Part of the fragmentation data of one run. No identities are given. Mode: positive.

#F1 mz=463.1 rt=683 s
strong (>30%): 159.0 227.0 463.3
medium (5-30%): 91.0 127.1 180.1 393.2 395.2 419.3 428.2 430.9 445.3 452.3 461.3

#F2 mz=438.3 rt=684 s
strong (>30%): 438.5
medium (5-30%): 438.2
weak (<5%): 133.0 143.0 185.1 214.3 284.5 301.1 302.0 327.2 370.2 387.0 406.7 436.2

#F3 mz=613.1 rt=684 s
strong (>30%): 613.3
medium (5-30%): 57.8 171.1 184.9 221.1 282.3 351.1 447.9 531.1 564.4 609.9 611.3 611.4 611.4

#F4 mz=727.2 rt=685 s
strong (>30%): 727.5
medium (5-30%): 159.0 227.0 294.9 320.9 592.8 658.1 685.4 686.4 687.4 688.4 725.4
weak (<5%): 152.0 539.8

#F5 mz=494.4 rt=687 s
strong (>30%): 494.6
medium (5-30%): 227.0 455.3 491.3 492.3 492.8
weak (<5%): 177.1 289.2 325.2 362.9 363.0 430.9 448.3 492.6

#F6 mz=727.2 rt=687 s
strong (>30%): 727.5
medium (5-30%): 144.2 226.9 275.2 363.9 550.3 622.9 685.4 686.4 687.4 723.5 724.5 725.4 725.6

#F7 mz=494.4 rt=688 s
strong (>30%): 494.6
medium (5-30%): 227.0 455.3 492.3
weak (<5%): 159.0 289.2 296.5 362.9 453.8 456.3 463.3 491.3 492.6 494.4

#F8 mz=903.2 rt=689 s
strong (>30%): 227.0 362.9 430.9 702.9 903.6
medium (5-30%): 159.0 266.0 294.9 364.9 459.0 475.1 634.9 770.9 899.8

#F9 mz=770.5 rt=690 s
strong (>30%): 159.0 227.0 362.9 430.9 498.9
medium (5-30%): 130.0 228.0 363.9 566.9 634.9 704.6 766.5 768.6 770.8

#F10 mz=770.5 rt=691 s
strong (>30%): 227.0 362.9 430.9 498.9 566.9 634.9
medium (5-30%): 294.9 635.9 702.9 704.6 705.6 768.5 770.4 770.8

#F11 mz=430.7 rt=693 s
strong (>30%): 227.0
medium (5-30%): 110.6 159.0 294.9 362.9 365.0 430.4 431.1
weak (<5%): 123.1 156.0 227.0 266.0 303.1 415.3

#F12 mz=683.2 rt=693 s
strong (>30%): 683.4
medium (5-30%): 122.1 159.0 227.0 285.8 305.2 593.4 612.8 634.9 681.4 683.4
weak (<5%): 135.1 265.2 424.4

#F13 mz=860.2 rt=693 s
strong (>30%): 159.0 227.0 320.9 430.9 860.5
medium (5-30%): 266.0 362.9 441.3 461.3 522.2 531.4 583.9 715.6 858.5

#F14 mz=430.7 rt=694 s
strong (>30%): 159.0 227.0
medium (5-30%): 91.0 160.0 167.0 223.3 228.0 229.0 252.9 309.3 357.2 415.3 428.3 429.2

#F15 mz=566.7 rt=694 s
strong (>30%): 227.0 362.9 430.9
medium (5-30%): 83.2 159.0 229.0 294.9 311.3 363.9 432.9 477.2 547.3 564.6 566.6

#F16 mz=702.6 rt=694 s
strong (>30%): 159.0 227.0 362.9 430.9
medium (5-30%): 92.9 120.1 130.0 363.9 401.9 498.9 566.9 639.4 699.0 700.6

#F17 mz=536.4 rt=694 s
strong (>30%): 536.6
medium (5-30%): 97.0 108.5 146.8 226.9 240.3 266.0 284.3 363.9 469.3 521.6 534.6 534.6 536.3

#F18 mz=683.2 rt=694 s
strong (>30%): 683.4
medium (5-30%): 124.1 159.0 227.0 266.0 311.3 341.0 379.9 411.9 430.9 578.6 651.0 679.5 681.4

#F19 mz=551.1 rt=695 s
strong (>30%): 481.3 551.4
medium (5-30%): 130.2 159.0 226.9 282.3 464.5 465.3 487.2 488.1 548.4 548.6 549.3 549.6

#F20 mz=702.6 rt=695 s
strong (>30%): 227.0 430.9
medium (5-30%): 159.0 228.0 362.9 432.9 498.9 499.9 566.9 591.2 634.9 699.0 699.5 702.4

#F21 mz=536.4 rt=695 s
strong (>30%): 536.6
medium (5-30%): 266.0 284.3 336.9 455.2 463.2 469.3 492.5 519.1 534.3 534.4 534.6 534.6 536.2

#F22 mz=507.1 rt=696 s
strong (>30%): 504.5 507.3
medium (5-30%): 141.0 284.3 301.2 371.2 425.2 435.3 437.2 441.3 459.2 469.3 505.5 507.4

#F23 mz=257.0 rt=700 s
strong (>30%): 257.1
medium (5-30%): 133.1 162.1 172.1 183.1 186.1 217.2 237.2 255.1 255.1 255.2 257.1

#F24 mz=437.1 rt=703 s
strong (>30%): 437.2
medium (5-30%): 145.1 173.1 185.9 216.9 287.1 301.2 374.3 379.2 434.2 434.3 435.2 435.3 437.4

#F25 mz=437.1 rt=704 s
strong (>30%): 437.2
medium (5-30%): 184.9 434.3
weak (<5%): 159.0 227.0 242.3 252.9 291.0 320.9 371.2 392.9 397.2 435.2 437.1

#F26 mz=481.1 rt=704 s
strong (>30%): 481.3
medium (5-30%): 441.3 442.3 478.5 479.2
weak (<5%): 141.1 209.0 247.0 254.3 331.2 441.3 442.4 474.8 481.1

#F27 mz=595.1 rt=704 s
strong (>30%): 525.3 595.4
medium (5-30%): 184.9 186.1 227.0 254.3 282.3 362.9 383.2 389.9 526.3 592.9 593.4 595.5

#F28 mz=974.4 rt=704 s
strong (>30%): 227.0 362.9 430.9
medium (5-30%): 159.0 193.1 228.0 243.9 266.0 469.9 541.9 566.9 702.9 770.8 838.8

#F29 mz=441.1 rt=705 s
strong (>30%): 441.3
medium (5-30%): 133.1 159.0 181.0 189.0 214.1 273.2 371.2 402.3 406.2 438.2 438.5 438.8 439.5

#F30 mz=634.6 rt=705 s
strong (>30%): 159.0 227.0 362.9 430.9
medium (5-30%): 135.1 291.3 294.9 295.0 363.9 498.9 499.9 569.3 631.3 632.4

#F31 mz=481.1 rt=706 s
strong (>30%): 481.3
medium (5-30%): 170.1 184.9 209.0 227.0 242.3 336.4 352.1 365.5 430.2 441.3 442.3 474.8 479.2

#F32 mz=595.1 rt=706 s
strong (>30%): 595.4
medium (5-30%): 184.9 227.0 268.3 294.9 362.9 363.0 447.3 522.6 525.3 526.3 547.3 593.4 595.3

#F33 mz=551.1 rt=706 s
strong (>30%): 551.4
medium (5-30%): 137.1 159.0 186.1 254.3 255.3 268.3 282.3 287.1 481.3 508.6 548.4 548.6 549.3

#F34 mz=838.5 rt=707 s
strong (>30%): 227.0 430.9
medium (5-30%): 159.0 266.0 294.9 362.9 498.9 566.9 634.9 673.9 702.9 703.9 771.5 772.5

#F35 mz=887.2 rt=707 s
strong (>30%): 227.0 591.3 592.3 609.3 887.6
medium (5-30%): 266.0 362.9 455.3 531.2 548.2 549.3 559.2 610.3 869.5

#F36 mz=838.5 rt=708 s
strong (>30%): 227.0 566.9
medium (5-30%): 159.0 291.2 294.9 362.9 430.9 498.9 634.5 634.9 702.9 770.9 771.9 838.8

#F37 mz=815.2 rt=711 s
strong (>30%): 226.9 815.5
medium (5-30%): 159.0 243.9 312.0 326.9 337.9 362.9 384.8 407.0 469.9 556.3 734.6 745.4

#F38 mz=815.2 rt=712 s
strong (>30%): 813.5 815.5
medium (5-30%): 165.0 216.9 227.0 266.0 337.9 430.9 634.9 767.3 791.9 811.6 813.6 815.4

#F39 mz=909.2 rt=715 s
strong (>30%): 226.8 630.7 908.8
medium (5-30%): 362.6 430.5 536.8 554.8 580.7 581.7 587.8 631.7 634.3 702.3 770.2

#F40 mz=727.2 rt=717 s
strong (>30%): 727.2
medium (5-30%): 147.0 226.9 430.7 576.2 592.6 685.1 686.2 687.1 723.2 725.1 727.5
weak (<5%): 122.0 724.2

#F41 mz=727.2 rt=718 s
strong (>30%): 727.5
medium (5-30%): 227.0 362.9 524.8 529.0 592.8 593.0 656.6 657.4 681.5 682.5 685.4 686.4 687.4

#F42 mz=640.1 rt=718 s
strong (>30%): 283.3 569.3 640.4
medium (5-30%): 97.1 130.0 198.0 213.1 266.0 569.4 571.3 592.9 621.7 623.5 640.5

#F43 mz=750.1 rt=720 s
strong (>30%): 709.4 710.4 711.4
medium (5-30%): 227.0 251.1 539.9 683.4 695.3 700.0 712.4 713.4 746.8 747.5 747.9

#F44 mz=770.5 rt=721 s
strong (>30%): 159.0 227.0 498.9
medium (5-30%): 267.2 362.9 430.9 431.0 452.6 467.4 566.9 567.9 634.9 694.6 702.9

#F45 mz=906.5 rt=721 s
strong (>30%): 227.0 430.9 498.9 537.2 581.2 613.2 631.2 632.3 903.6
medium (5-30%): 362.9 538.2 556.2 702.9 770.8

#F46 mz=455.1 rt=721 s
strong (>30%): 452.5 453.5 455.3
medium (5-30%): 172.0 181.0 256.3 384.2 399.3 414.3 419.2 453.2 453.3 455.3 455.5

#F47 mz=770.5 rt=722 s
strong (>30%): 226.9 430.7 498.7 566.6
medium (5-30%): 158.9 265.8 294.8 362.8 499.7 567.6 635.6 636.6 701.1 767.2

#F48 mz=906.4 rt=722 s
strong (>30%): 226.9 362.8
medium (5-30%): 430.7 537.0 538.0 555.0 581.0 587.0 631.0 634.6 702.6 770.5 903.2 904.2

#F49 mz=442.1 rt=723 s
strong (>30%): 117.5 184.8 215.0 276.0 304.8 327.1 371.0 376.0 439.1 439.1 439.2 439.3 442.1 442.1

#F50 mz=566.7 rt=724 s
strong (>30%): 158.9 226.9 362.8 430.7
medium (5-30%): 227.9 265.9 294.8 301.0 363.8 529.1 536.1 565.1 565.1 566.4

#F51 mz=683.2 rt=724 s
strong (>30%): 683.1
medium (5-30%): 136.1 224.9 226.9 265.9 284.7 311.2 354.9 392.7 428.9 613.1 680.2 681.1 681.2

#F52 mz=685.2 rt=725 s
strong (>30%): 683.4 685.4
medium (5-30%): 341.0
weak (<5%): 227.0 285.0 286.0 362.9 415.3 419.2 429.1 430.9 485.3 685.0 685.2

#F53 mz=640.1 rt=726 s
strong (>30%): 640.4
medium (5-30%): 108.1 130.0 173.1 199.1 227.0 283.3 296.2 304.1 569.3 569.3 570.3 618.4 637.4

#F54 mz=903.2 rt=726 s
strong (>30%): 227.0 430.9 903.6
medium (5-30%): 159.0 228.0 283.3 294.9 362.9 498.9 581.2 634.9 702.9 770.9 838.8

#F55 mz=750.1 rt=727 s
strong (>30%): 709.4 710.4 711.4
medium (5-30%): 693.3 712.4
weak (<5%): 653.3 655.3 685.4 694.3 695.4 696.4 713.4 746.8 750.4

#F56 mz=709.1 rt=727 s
strong (>30%): 439.2 495.3 551.3 663.4 664.5
medium (5-30%): 159.0 227.0 440.2 496.3 497.3 552.3 607.4 608.4 609.4

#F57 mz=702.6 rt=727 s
strong (>30%): 159.0 227.0 345.2 362.9 430.9 498.9
medium (5-30%): 289.1 305.1 363.1 401.2 417.2 495.3 566.9 702.4

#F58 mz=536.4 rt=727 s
strong (>30%): 227.0 536.6
medium (5-30%): 130.0 152.0 159.0 266.0 284.3 430.9 510.5 517.4 533.4 534.5 534.6 536.3

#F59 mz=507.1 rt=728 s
strong (>30%): 507.3
medium (5-30%): 96.5 232.1 233.0 266.0 304.9 314.8 437.2 438.2 441.3 459.2 504.5 504.6 505.5

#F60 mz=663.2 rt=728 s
strong (>30%): 439.2 495.3 663.5
medium (5-30%): 225.1 383.1 430.9 440.2 496.3 497.3 498.9 551.3 607.4 608.4 661.5

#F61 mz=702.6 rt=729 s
strong (>30%): 159.0 227.0 345.2 430.9
medium (5-30%): 228.0 289.1 305.1 346.2 361.1 362.9 417.2 495.3 498.9 702.4

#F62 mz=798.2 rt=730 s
strong (>30%): 136.1
medium (5-30%): 137.1 159.0 227.0 430.9 463.3 463.8 498.9 664.5 685.4 727.5
weak (<5%): 466.8 703.9 796.6

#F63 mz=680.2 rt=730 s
strong (>30%): 439.2 495.3 663.5 664.5
medium (5-30%): 383.1 384.1 440.2 496.3 551.3 552.3 607.4 608.4 665.5 678.4

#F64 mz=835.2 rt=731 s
strong (>30%): 173.1 227.0
medium (5-30%): 159.0 174.1 362.9 430.9 566.9 634.9 685.4 702.9
weak (<5%): 120.4 175.1 709.4 771.5

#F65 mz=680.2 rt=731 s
strong (>30%): 495.3 496.3 551.3 663.5 664.5
medium (5-30%): 383.1 384.1 439.2 440.2 497.3 552.3 607.4 608.4 665.5

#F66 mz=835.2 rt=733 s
strong (>30%): 173.1 227.0
medium (5-30%): 45.5 54.0 159.0 174.1 227.0 362.9 363.9 430.9 498.9 566.9 634.9 702.9

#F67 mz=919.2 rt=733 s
strong (>30%): 227.0 257.1
medium (5-30%): 238.9 252.2 253.2 257.1 258.1 259.1 259.1 362.9 430.9 685.4 794.5 919.5

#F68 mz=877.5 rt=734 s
strong (>30%): 217.1 266.0
medium (5-30%): 140.5 213.1 218.1 227.0 253.1 362.9 364.0 401.9 405.1 430.9 673.9 741.9

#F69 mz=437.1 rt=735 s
strong (>30%): 437.0
medium (5-30%): 149.0 265.8 371.0 434.0 434.1 434.8
weak (<5%): 184.8 197.9 320.7 383.2 434.2 435.1 436.7

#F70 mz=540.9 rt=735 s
strong (>30%): 540.9
medium (5-30%): 158.9 199.0 226.9 265.8 282.2 336.8 417.0 494.3 505.9 538.4 539.0 539.1 539.4

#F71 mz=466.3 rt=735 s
strong (>30%): 466.3
medium (5-30%): 129.9 149.0 184.8 215.2 226.9 265.8 346.1 376.5 430.7 463.1 463.6 464.1 466.1

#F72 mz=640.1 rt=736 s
strong (>30%): 226.9 640.1
medium (5-30%): 129.9 163.0 199.0 283.1 401.8 471.2 504.7 569.1 591.1 637.1 638.4 640.3

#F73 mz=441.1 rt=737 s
strong (>30%): 441.1
medium (5-30%): 85.8 147.1 240.8 275.0 307.0 371.0 399.0 438.1 438.2 438.3 439.0 439.1 441.0

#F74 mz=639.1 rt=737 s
strong (>30%): 639.1
medium (5-30%): 97.1 135.0 158.9 226.9 283.1 362.8 497.2 568.2 568.7 569.1 637.0 637.2 639.5

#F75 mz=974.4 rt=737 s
strong (>30%): 158.9 226.9 362.8 702.6 838.5
medium (5-30%): 430.7 432.7 456.6 498.7 566.6 770.5 840.5 906.4 971.2

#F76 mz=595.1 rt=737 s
strong (>30%): 595.1
medium (5-30%): 158.9 184.8 226.9 352.8 362.8 458.7 492.3 525.1 526.1 569.0 592.1 593.2 595.4

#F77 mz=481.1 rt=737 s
strong (>30%): 481.1
medium (5-30%): 145.0 226.9 249.1 301.0 344.9 441.1 442.1 478.0 479.0 481.3 481.4
weak (<5%): 158.9 238.0

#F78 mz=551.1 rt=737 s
strong (>30%): 481.1 551.1
medium (5-30%): 144.0 280.2 318.8 362.8 481.4 507.0 545.9 548.1 548.1 548.3 549.1 551.4

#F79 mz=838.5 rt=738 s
strong (>30%): 227.0 566.9
medium (5-30%): 159.0 228.9 266.0 296.0 362.9 430.9 503.0 634.9 702.9 771.5 835.7 838.8

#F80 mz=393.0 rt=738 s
strong (>30%): 393.2
medium (5-30%): 157.7 227.0 391.3
weak (<5%): 150.1 166.1 172.1 175.1 228.2 349.0 362.2 389.2 390.2 391.2

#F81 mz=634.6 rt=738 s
strong (>30%): 159.0 227.0 362.9 430.9
medium (5-30%): 161.0 247.2 294.9 308.3 363.9 499.9 566.9 569.3 631.3 634.5

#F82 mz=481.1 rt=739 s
strong (>30%): 481.3
medium (5-30%): 153.1 228.2 242.3 278.1 347.2 372.2 411.2 413.3 441.3 442.3 478.3 479.3 479.4

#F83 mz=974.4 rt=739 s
strong (>30%): 227.0 362.9
medium (5-30%): 266.0 294.9 401.9 430.9 633.6 634.9 702.9 770.9 838.8 867.8 903.6 972.7

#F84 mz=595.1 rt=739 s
strong (>30%): 525.3 595.4
medium (5-30%): 130.0 184.9 227.0 252.9 268.3 362.9 430.9 509.3 526.3 547.3 553.8 591.4

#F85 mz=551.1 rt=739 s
strong (>30%): 551.4
medium (5-30%): 130.2 155.1 268.3 344.0 422.5 464.5 469.2 481.3 481.4 548.6 549.4 549.5 551.5

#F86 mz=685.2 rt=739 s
strong (>30%): 683.1 685.1
medium (5-30%): 158.9 226.9 243.0 282.8 294.8 362.8 430.7 463.6 469.7 500.0 571.1 685.0

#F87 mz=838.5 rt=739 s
strong (>30%): 226.9 566.6 702.6
medium (5-30%): 158.9 227.9 265.9 362.8 430.7 498.7 634.6 702.6 771.2 772.2 838.2

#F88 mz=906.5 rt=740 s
strong (>30%): 226.9 362.8 538.0 770.5 903.2 904.2
medium (5-30%): 430.7 498.7 537.0 565.0 566.0 625.0 634.6 702.6

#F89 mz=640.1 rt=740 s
strong (>30%): 569.1 570.1 640.1
medium (5-30%): 122.0 132.0 236.9 238.9 243.0 243.8 375.0 420.0 585.0 608.1 640.3

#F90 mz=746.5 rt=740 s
strong (>30%): 709.1 710.1
medium (5-30%): 226.9 256.8 653.0 693.1 711.1 743.1 746.5
weak (<5%): 158.9 409.1 437.9 474.4 694.1

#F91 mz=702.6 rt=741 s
strong (>30%): 158.9 226.9 362.8 430.7 498.7
medium (5-30%): 122.0 294.8 345.0 427.1 431.7 432.7 566.6 634.6 663.2

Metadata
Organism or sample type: Cyanobacteria
Instrument: maXis
Preparation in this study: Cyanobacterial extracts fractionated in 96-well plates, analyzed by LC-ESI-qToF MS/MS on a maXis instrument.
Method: LC-ESI-qToF MS/MS, maXis
Data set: Cyanobacteria
MassIVE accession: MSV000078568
